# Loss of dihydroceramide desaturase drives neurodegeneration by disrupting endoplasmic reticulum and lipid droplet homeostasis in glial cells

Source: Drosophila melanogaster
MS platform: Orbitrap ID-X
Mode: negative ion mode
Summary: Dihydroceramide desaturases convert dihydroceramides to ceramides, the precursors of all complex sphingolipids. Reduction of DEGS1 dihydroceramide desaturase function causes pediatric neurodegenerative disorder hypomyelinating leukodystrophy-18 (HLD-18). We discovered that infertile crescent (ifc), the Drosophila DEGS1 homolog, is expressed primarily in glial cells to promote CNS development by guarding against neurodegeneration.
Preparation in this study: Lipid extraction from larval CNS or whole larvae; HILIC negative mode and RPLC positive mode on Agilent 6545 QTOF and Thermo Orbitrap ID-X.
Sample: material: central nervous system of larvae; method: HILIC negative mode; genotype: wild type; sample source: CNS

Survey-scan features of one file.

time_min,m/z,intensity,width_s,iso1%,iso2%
4.83,156.056,2.2e3,9,-,-
4.83,120.020,1.9e3,39,-,-
4.86,91.029,8.3e3,28,-,-
4.86,99.019,7.2e3,19,-,-
4.86,215.033,4.0e3,13,-,-
4.86,98.967,3.6e3,19,-,-
4.86,146.046,2.9e3,17,-,-
4.86,127.897,2.5e3,19,-,-
4.86,157.037,2.3e3,11,-,-
4.90,117.019,5.3e3,15,-,-
4.90,161.046,4.4e3,15,-,-
4.90,125.035,4.2e3,23,-,-
4.90,111.056,4.2e3,26,-,-
4.90,159.066,2.6e3,21,-,-
4.90,174.041,2.2e3,9,-,-
4.93,110.984,6.9e3,15,-,-
4.93,174.957,4.7e3,52,-,-
4.93,118.041,4.1e3,15,-,-
4.93,73.029,3.2e3,15,-,-
4.93,117.046,2.6e3,23,-,-
4.93,164.046,2.4e3,43,-,-
4.93,122.025,1.9e3,15,-,-
4.96,97.040,5.9e3,28,-,-
4.96,282.084,5.7e3,11,-,-
4.96,168.050,5.4e3,30,-,-
4.96,188.963,2.3e3,9,-,-
4.96,322.073,2.0e3,9,-,-
4.96,131.036,1.9e3,45,-,-
4.99,78.959,1.8e4,11,-,-
4.99,98.024,4.6e3,128,-,-
4.99,99.926,4.1e3,30,-,-
4.99,78.958,4.1e3,15,-,-
4.99,108.020,3.1e3,11,-,-
4.99,187.097,2.5e3,15,-,-
4.99,100.040,2.4e3,17,-,-
4.99,99.045,2.2e3,17,-,-
4.99,156.056,2.0e3,17,-,-
4.99,180.078,1.8e3,9,-,-
5.02,283.259,9.2e3,26,-,-
5.02,259.094,7.1e3,9,-,-
5.02,125.900,6.6e3,97,-,-
5.02,157.123,6.4e3,15,-,-
5.02,136.051,4.8e3,30,-,-
5.02,87.045,4.6e3,30,-,-
5.02,347.103,3.9e3,11,-,-
5.02,144.056,3.8e3,15,-,-
5.02,266.940,3.0e3,15,-,-
5.02,103.015,2.1e3,23,-,-
5.02,127.015,2.1e3,84,-,-
5.02,117.030,2.0e3,28,-,-
5.05,133.041,5.1e3,17,-,-
5.05,120.057,4.9e3,23,-,-
5.05,137.035,4.3e3,15,-,-
5.05,154.026,4.0e3,15,-,-
5.05,156.041,3.2e3,11,-,-
5.05,112.004,2.7e3,19,-,-
5.05,127.897,2.6e3,26,-,-
5.05,115.076,2.1e3,26,-,-
5.08,119.050,3.4e3,9,-,-
5.08,123.056,2.9e3,11,-,-
5.08,157.087,2.2e3,32,-,-
5.08,94.030,2.0e3,15,-,-
5.08,129.038,1.8e3,9,-,-
5.12,202.048,2.4e4,11,-,-
5.12,98.025,2.3e4,43,-,-
5.12,96.977,1.0e4,38,-,-
5.12,164.037,9.2e3,11,-,-
5.12,391.154,7.8e3,9,-,-
5.12,383.123,6.2e3,7,-,-
5.12,109.041,4.8e3,21,-,-
5.12,110.025,4.1e3,43,-,-
5.12,93.035,4.1e3,51,-,-
5.12,222.098,2.6e3,9,-,-
5.12,354.031,2.5e3,7,-,-
5.12,107.050,2.3e3,23,-,-
5.12,98.967,2.3e3,7,-,-
5.12,134.061,2.1e3,30,-,-
5.12,136.943,2.0e3,36,-,-
5.12,107.934,1.9e3,23,-,-
5.12,173.082,1.8e3,37,-,-
5.15,245.078,2.4e4,11,9,-
5.15,99.019,7.7e3,7,-,-
5.15,138.031,7.6e3,60,-,-
5.15,135.045,5.1e3,21,-,-
5.15,105.936,3.6e3,28,-,-
5.15,143.108,3.0e3,23,-,-
5.15,122.036,2.7e3,17,-,-
5.15,150.056,2.4e3,36,-,-
5.15,110.036,2.2e3,53,-,-
5.15,133.052,2.1e3,24,-,-
5.15,149.035,1.9e3,56,-,-
5.15,138.987,1.8e3,13,-,-
5.18,74.025,2.3e4,11,-,-
5.18,105.046,2.8e3,11,-,-
5.18,111.056,2.8e3,8,-,-
5.18,134.061,1.9e3,15,-,-
5.24,89.024,2.3e4,19,-,-
5.24,181.072,8.8e3,17,-,-
5.24,137.035,4.4e3,15,-,-
5.24,142.041,4.3e3,13,-,-
5.24,125.035,4.3e3,7,-,-
5.24,86.025,2.1e3,26,-,-
5.27,161.045,1.9e4,13,-,-
5.27,76.970,1.6e4,56,-,-
5.27,255.229,1.5e4,34,-,-
5.27,276.932,1.4e4,11,-,-
5.27,134.047,1.3e4,79,-,-
5.27,283.259,8.8e3,13,-,-
5.27,320.092,7.2e3,7,-,-
5.27,111.020,7.0e3,30,-,-
5.27,125.900,6.9e3,50,-,-
5.27,173.495,6.1e3,30,-,-
5.27,157.123,6.1e3,19,-,-
5.27,129.019,5.3e3,7,-,-
5.27,162.031,4.7e3,24,-,-
5.27,130.051,4.4e3,11,-,-
5.27,143.035,4.4e3,17,-,-
5.27,298.914,4.4e3,11,-,-
5.27,214.833,4.2e3,13,-,-
5.27,75.009,4.2e3,28,-,-
5.27,115.040,4.0e3,32,-,-
5.27,139.051,3.7e3,32,-,-
5.27,91.040,3.7e3,15,-,-
5.27,197.958,3.5e3,13,-,-
5.27,158.036,3.5e3,28,-,-
5.27,115.051,3.4e3,17,-,-
5.27,217.022,3.4e3,17,-,-
5.27,164.072,3.3e3,39,-,-
5.27,212.835,3.2e3,38,-,-
5.27,123.056,3.2e3,7,-,-
5.27,136.040,3.1e3,28,-,-
5.27,275.935,3.1e3,30,-,-
5.27,96.960,2.8e3,11,-,-
5.27,277.931,2.4e3,15,-,-
5.27,169.911,2.4e3,26,-,-
5.27,205.160,2.3e3,11,-,-
5.27,77.014,2.1e3,26,-,-
5.27,104.035,2.0e3,13,-,-
5.27,82.041,1.9e3,7,-,-
5.30,91.029,7.2e3,21,-,-
5.30,137.940,6.1e3,21,-,-
5.30,132.020,5.4e3,21,-,-
5.30,153.030,2.9e3,70,-,-
5.30,194.047,2.0e3,43,-,-
5.30,117.046,2.0e3,19,-,-
5.30,440.874,1.9e3,9,-,-
5.33,135.945,1.7e4,47,-,-
5.33,99.019,7.9e3,9,-,-
5.33,92.022,5.6e3,76,-,-
5.33,118.041,4.2e3,38,-,-
5.33,144.975,4.1e3,28,-,-
5.33,129.056,3.4e3,43,-,-
5.33,174.041,3.0e3,26,-,-
5.33,85.004,2.9e3,15,-,-
5.33,100.040,2.6e3,30,-,-
5.33,94.030,2.5e3,45,-,-
5.33,352.064,2.3e3,47,-,-
5.33,143.071,2.2e3,17,-,-
5.33,109.942,2.2e3,36,-,-
5.33,117.030,1.9e3,21,-,-
5.37,255.229,1.3e4,28,-,-
5.37,124.006,1.1e4,6,-,-
5.37,112.052,9.0e3,132,-,-
5.37,111.020,6.4e3,50,-,-
5.37,125.036,5.7e3,26,-,-
5.37,174.957,4.9e3,30,-,-
5.37,81.046,3.6e3,26,-,-
5.37,111.056,3.4e3,11,-,-
5.37,171.139,3.1e3,62,-,-
5.37,124.040,3.1e3,58,-,-
5.37,156.057,3.1e3,41,-,-
5.37,146.036,1.8e3,21,-,-
5.40,197.808,2.2e4,9,-,-
5.40,134.894,9.7e3,8,-,-
5.40,125.010,4.2e3,6,-,-
5.40,132.868,2.3e3,32,-,-
5.43,120.057,4.6e3,37,-,-
5.43,137.035,4.2e3,19,-,-
5.43,105.936,3.4e3,17,-,-
5.43,144.057,3.3e3,48,-,-
5.43,86.025,2.1e3,15,-,-
5.43,135.020,2.1e3,30,-,-
5.46,335.095,7.4e3,15,-,-
5.46,125.007,4.6e3,8,-,-
5.46,164.000,4.5e3,13,-,-
5.46,106.981,2.0e3,9,-,-
5.49,249.022,2.0e4,9,-,-
5.49,271.004,1.9e4,11,-,-
5.49,125.011,1.0e4,10,-,-
5.49,126.002,4.5e3,11,-,-
5.49,126.011,4.0e3,8,-,-
5.49,401.947,3.3e3,13,-,-
5.49,113.024,2.9e3,23,-,-
5.49,125.004,2.2e3,8,-,-
5.49,135.056,2.2e3,19,-,-
5.52,157.123,5.9e3,8,-,-
5.52,297.973,4.4e3,17,-,-
5.52,132.929,4.2e3,15,-,-
5.52,111.056,3.0e3,8,-,-
5.52,115.040,2.8e3,30,-,-
5.52,124.004,2.5e3,13,-,-
5.52,181.014,2.5e3,10,-,-
5.52,73.029,2.2e3,8,-,-
5.55,89.024,2.2e4,42,-,-
5.55,118.049,1.4e4,8,-,-
5.55,283.259,7.5e3,19,-,-
5.55,137.940,5.9e3,28,-,-
5.55,132.020,5.9e3,9,-,-
5.55,171.067,4.3e3,45,-,-
5.55,162.031,3.8e3,15,-,-
5.55,168.050,3.6e3,19,-,-
5.55,162.982,3.0e3,15,-,-
5.55,115.051,3.0e3,26,-,-
5.55,242.052,2.5e3,28,-,-
5.55,85.004,2.3e3,17,-,-
5.59,145.050,4.2e3,11,-,-
5.59,154.026,3.9e3,26,-,-
5.59,142.041,3.5e3,23,-,-
5.59,103.015,2.5e3,23,-,-
5.59,173.047,2.2e3,59,-,-
5.62,105.936,4.5e3,13,-,-
5.62,136.040,3.3e3,9,-,-
5.62,144.975,3.2e3,13,-,-
5.62,86.025,2.6e3,15,-,-
5.65,235.954,1.5e4,15,-,-
5.65,74.024,7.5e3,22,-,-
5.65,145.050,6.3e3,13,-,-
5.65,292.016,6.3e3,9,-,-
5.65,95.979,4.7e3,19,-,-
5.65,144.020,3.4e3,45,-,-
5.65,139.051,3.4e3,24,-,-
5.65,108.020,3.3e3,19,-,-
5.65,131.046,2.2e3,11,-,-
5.65,118.030,1.9e3,88,-,-
5.68,95.980,2.4e4,134,12,-
5.68,76.970,2.0e4,31,-,-
5.68,194.906,1.9e4,15,-,-
5.68,96.977,1.5e4,19,-,-
5.68,424.034,7.8e3,9,-,-
5.68,232.925,6.8e3,15,-,-
5.68,141.030,6.7e3,37,-,-
5.68,170.997,6.4e3,28,-,-
5.68,106.041,5.5e3,33,-,-
5.68,336.899,5.5e3,11,-,-
5.68,157.123,5.4e3,9,-,-
5.68,276.932,5.4e3,13,-,-
5.68,200.056,4.8e3,9,-,-
5.68,249.055,4.2e3,7,-,-
5.68,156.946,4.2e3,97,-,-
5.68,154.945,4.1e3,11,-,-
5.68,132.929,3.7e3,11,-,-
5.68,156.041,3.7e3,19,-,-
5.68,272.884,3.7e3,13,-,-
5.68,557.146,3.6e3,7,-,-
5.68,160.025,3.5e3,56,-,-
5.68,195.906,3.4e3,21,-,-
5.68,502.013,3.3e3,7,-,-
5.68,173.957,3.2e3,11,-,-
5.68,158.047,2.8e3,60,-,-
5.68,143.108,2.8e3,18,-,-
5.68,313.931,2.7e3,13,-,-
5.68,155.947,2.6e3,13,-,-
5.68,208.935,2.4e3,13,-,-
5.68,101.061,2.4e3,15,-,-
5.68,156.944,2.4e3,15,-,-
5.68,185.082,2.3e3,34,-,-
5.68,110.036,2.3e3,20,-,-
5.71,114.936,1.4e4,29,-,-
5.71,368.038,9.0e3,9,-,-
5.71,96.009,5.0e3,39,-,-
5.71,109.041,4.5e3,24,-,-
5.71,127.897,3.2e3,41,-,-
5.71,112.004,2.7e3,39,-,-
5.71,123.020,2.6e3,45,-,-
5.71,160.015,2.3e3,61,-,-
5.71,158.082,2.2e3,21,-,-
5.71,108.045,2.1e3,28,-,-
5.71,156.066,2.1e3,18,-,-
5.71,159.066,1.9e3,55,-,-
5.71,292.892,1.8e3,7,-,-
5.74,100.986,8.5e3,116,-,-
5.74,144.066,4.7e3,7,-,-
5.74,91.040,4.2e3,24,-,-
5.74,129.019,3.7e3,18,-,-
5.74,115.076,2.7e3,31,-,-
5.74,173.045,2.2e3,39,-,-
5.77,189.059,8.0e3,7,-,-
5.77,132.020,6.0e3,20,-,-
5.77,75.009,4.3e3,18,-,-
5.77,129.056,3.8e3,15,-,-
5.77,144.020,2.4e3,13,-,-
5.77,81.046,2.4e3,11,-,-
5.80,157.123,5.2e3,9,-,-
5.80,129.038,3.0e3,26,-,-
5.80,100.040,2.8e3,38,-,-
5.80,122.025,2.7e3,43,-,-
5.80,85.004,2.7e3,17,-,-
5.80,107.934,2.4e3,22,-,-
5.80,135.056,1.8e3,33,-,-
5.80,120.020,1.8e3,34,-,-
5.84,88.040,1.5e4,30,-,-
5.84,144.067,1.2e4,9,-,-
5.84,337.063,5.5e3,13,-,-
5.84,162.982,4.0e3,16,-,-
5.84,320.011,3.5e3,11,-,-
5.84,111.056,3.0e3,18,-,-
5.84,132.057,2.7e3,15,-,-
5.84,100.077,2.1e3,7,-,-
5.84,315.074,2.0e3,11,-,-
5.87,328.059,1.6e4,13,-,-
5.87,475.112,7.4e3,11,20,-
5.87,357.134,6.3e3,13,-,-
5.87,174.957,5.4e3,22,-,-
5.87,133.041,4.3e3,16,-,-
5.87,497.096,3.7e3,9,-,-
5.87,170.046,3.4e3,9,-,-
5.87,132.929,3.3e3,9,-,-
5.87,144.975,3.2e3,16,-,-
5.87,327.998,2.9e3,9,-,-
5.87,156.041,2.7e3,16,-,-
5.87,217.083,2.6e3,7,-,-
5.87,250.020,2.5e3,13,-,-
5.87,99.045,2.5e3,58,-,-
5.87,161.047,2.1e3,14,-,-
5.87,146.039,2.1e3,11,-,-
5.87,331.055,1.8e3,9,-,-
5.89,275.089,2.5e4,9,-,-
5.89,152.534,2.0e4,11,16,-
5.89,613.163,1.9e4,7,-,-
5.89,102.055,1.9e4,11,12,-
5.89,272.089,9.3e3,9,-,-
5.89,635.145,8.3e3,9,-,-
5.89,159.031,7.0e3,61,-,-
5.89,147.043,5.9e3,9,-,-
5.89,105.936,5.6e3,24,-,-
5.89,135.045,5.5e3,55,-,-
5.89,142.051,5.2e3,52,-,-
5.89,188.053,3.8e3,22,-,-
5.89,73.029,3.6e3,14,-,-
5.89,76.519,3.3e3,9,-,-
5.89,293.100,2.7e3,7,-,-
5.89,152.532,2.6e3,11,-,-
5.89,107.934,2.6e3,9,-,-
5.89,146.025,2.3e3,24,-,-
5.89,158.082,2.2e3,18,-,-
5.89,488.030,2.0e3,9,-,-
5.89,162.040,1.9e3,9,-,-
5.92,117.018,2.1e4,7,16,-
5.92,173.495,6.5e3,22,-,-
5.92,118.041,6.2e3,16,-,-
5.92,231.062,5.3e3,7,-,-
5.92,115.040,3.1e3,11,-,-
5.92,127.051,2.9e3,13,-,-
5.92,143.036,2.8e3,39,-,-
5.92,74.991,2.6e3,37,-,-
5.92,517.166,2.4e3,11,-,-
5.92,154.942,2.3e3,37,-,-
5.95,100.986,6.9e3,14,-,-
5.95,136.051,6.7e3,7,-,-
5.95,129.019,5.5e3,18,-,-
5.95,162.031,5.5e3,27,-,-
5.95,105.046,2.9e3,24,-,-
5.95,89.043,2.3e3,14,-,-
5.95,122.025,1.9e3,11,-,-
5.98,261.073,1.2e4,11,-,-
5.98,323.098,9.5e3,7,-,-
5.98,91.040,5.1e3,27,-,-
5.98,171.006,4.4e3,9,-,-
5.98,171.068,4.2e3,11,-,-
5.98,665.122,2.5e3,9,-,-
5.98,86.025,2.5e3,32,-,-
6.01,110.072,1.8e4,9,-,-
6.01,137.036,1.0e4,20,-,-
6.01,155.064,8.7e3,9,-,-
6.01,331.115,8.4e3,9,-,-
6.01,155.059,7.5e3,11,-,-
6.01,118.041,6.5e3,18,-,-
6.01,309.132,5.2e3,7,-,-
6.01,132.030,5.1e3,7,-,-
6.01,318.097,5.1e3,9,-,-
6.01,256.096,4.5e3,7,-,-
6.01,112.040,4.5e3,20,-,-
6.01,120.057,4.3e3,16,-,-
6.01,125.036,4.2e3,22,-,-
6.01,343.077,4.2e3,5,-,-
6.01,102.020,4.2e3,11,-,-
6.01,110.071,3.2e3,14,-,-
6.01,108.057,2.7e3,11,-,-
6.01,331.556,2.5e3,9,-,-
6.01,94.049,2.0e3,7,-,-
6.04,130.050,1.1e4,13,-,-
6.04,93.045,9.5e3,13,-,-
6.04,351.093,9.5e3,9,-,-
6.04,154.059,7.5e3,16,-,-
6.04,365.052,6.7e3,13,-,-
6.04,92.022,5.9e3,32,-,-
6.04,115.004,5.4e3,5,-,-
6.04,156.030,4.7e3,7,-,-
6.04,131.035,4.4e3,31,-,-
6.04,75.009,4.2e3,7,-,-
